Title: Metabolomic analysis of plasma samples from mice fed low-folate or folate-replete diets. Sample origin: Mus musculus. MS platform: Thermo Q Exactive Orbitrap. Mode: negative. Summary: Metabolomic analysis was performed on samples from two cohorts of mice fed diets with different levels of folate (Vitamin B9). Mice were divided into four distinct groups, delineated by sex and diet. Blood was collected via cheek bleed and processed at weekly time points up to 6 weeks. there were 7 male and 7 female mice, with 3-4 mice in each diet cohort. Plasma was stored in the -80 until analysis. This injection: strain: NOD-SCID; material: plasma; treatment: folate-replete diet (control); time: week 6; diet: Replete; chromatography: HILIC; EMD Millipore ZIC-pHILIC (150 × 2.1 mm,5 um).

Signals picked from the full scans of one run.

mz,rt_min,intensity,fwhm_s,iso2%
354.108,6.41,4.0e5,13,-
204.081,6.41,1.6e5,14,-
300.987,6.41,1.4e5,13,-
162.078,6.41,1.3e5,14,-
279.060,6.41,1.0e5,14,-
159.093,6.41,9.6e4,16,-
339.124,6.41,8.9e4,14,-
303.998,6.41,7.9e4,18,-
176.057,6.41,6.9e4,19,-
129.033,6.41,6.4e4,15,-
319.077,6.41,5.3e4,13,-
130.066,6.41,4.6e4,12,-
408.975,6.41,3.9e4,20,-
74.025,6.41,3.9e4,38,-
396.099,6.41,3.6e4,9,-
370.082,6.41,3.4e4,9,-
140.987,6.43,2.6e5,13,-
407.174,6.43,2.1e5,11,-
374.116,6.43,1.2e5,19,-
445.130,6.43,1.1e5,15,-
156.054,6.43,8.8e4,14,-
320.063,6.43,8.7e4,16,-
303.001,6.43,7.3e4,22,-
167.108,6.43,5.3e4,119,-
361.968,6.43,5.2e4,19,-
265.094,6.43,4.8e4,21,-
186.056,6.43,4.7e4,15,-
988.683,6.43,4.5e4,14,-
376.090,6.43,4.0e4,14,-
297.244,6.43,3.8e4,67,-
338.053,6.43,3.7e4,13,-
385.035,6.43,3.5e4,6,-
402.135,6.43,3.3e4,38,-
142.066,6.45,2.6e5,15,-
241.039,6.45,1.5e5,23,-
330.997,6.45,1.4e5,21,-
640.246,6.45,1.1e5,13,-
655.229,6.45,1.1e5,12,-
173.046,6.45,7.5e4,139,-
302.052,6.45,7.2e4,15,-
337.143,6.45,6.8e4,24,-
166.052,6.45,6.3e4,6,-
861.556,6.45,6.0e4,42,-
128.040,6.45,6.0e4,15,-
185.155,6.45,5.2e4,174,-
960.652,6.45,4.3e4,20,-
203.158,6.45,4.3e4,11,-
203.068,6.45,4.1e4,11,-
296.115,6.45,3.9e4,42,-
330.001,6.45,3.6e4,13,-
596.124,6.45,3.6e4,14,-
406.903,6.45,3.5e4,40,-
380.979,6.45,3.4e4,16,-
136.863,6.47,2.6e5,56,-
137.025,6.47,1.6e5,14,-
324.073,6.47,7.2e4,16,-
403.045,6.47,6.0e4,14,-
329.125,6.47,5.0e4,29,-
208.935,6.47,4.8e4,39,-
883.541,6.47,4.5e4,29,-
280.087,6.47,3.8e4,13,-
173.082,6.47,3.6e4,21,-
440.874,6.47,3.5e4,21,-
455.026,6.49,1.0e5,15,-
142.999,6.49,1.0e5,19,-
451.137,6.49,8.2e4,20,-
316.111,6.49,7.7e4,20,-
203.071,6.49,7.3e4,20,-
128.032,6.49,6.1e4,8,-
190.055,6.49,4.7e4,14,-
833.523,6.49,3.9e4,31,-
234.922,6.49,3.7e4,39,-
96.970,6.49,3.6e4,45,-
380.907,6.49,3.3e4,29,-
328.024,6.51,1.6e5,25,-
379.979,6.51,1.2e5,21,-
437.016,6.51,7.9e4,18,-
411.091,6.51,6.6e4,28,-
211.098,6.51,5.5e4,89,-
337.899,6.51,4.9e4,25,-
484.994,6.51,4.6e4,20,-
265.057,6.53,2.1e5,18,-
392.127,6.53,9.9e4,27,-
233.925,6.53,5.5e4,26,-
396.866,6.53,4.7e4,26,-
220.937,6.53,4.2e4,21,-
325.092,6.53,4.2e4,22,-
859.539,6.53,3.9e4,59,-
194.119,6.53,3.4e4,133,-
238.987,6.54,4.7e4,15,-
310.097,6.56,1.7e5,18,-
201.114,6.56,1.1e5,29,-
253.050,6.56,9.8e4,15,-
310.903,6.56,4.2e4,25,-
232.925,6.58,3.1e5,28,-
182.013,6.58,1.2e5,13,-
292.768,6.58,8.8e4,34,-
181.088,6.58,4.3e4,48,-
281.032,6.58,4.2e4,28,-
294.766,6.60,1.1e5,41,-
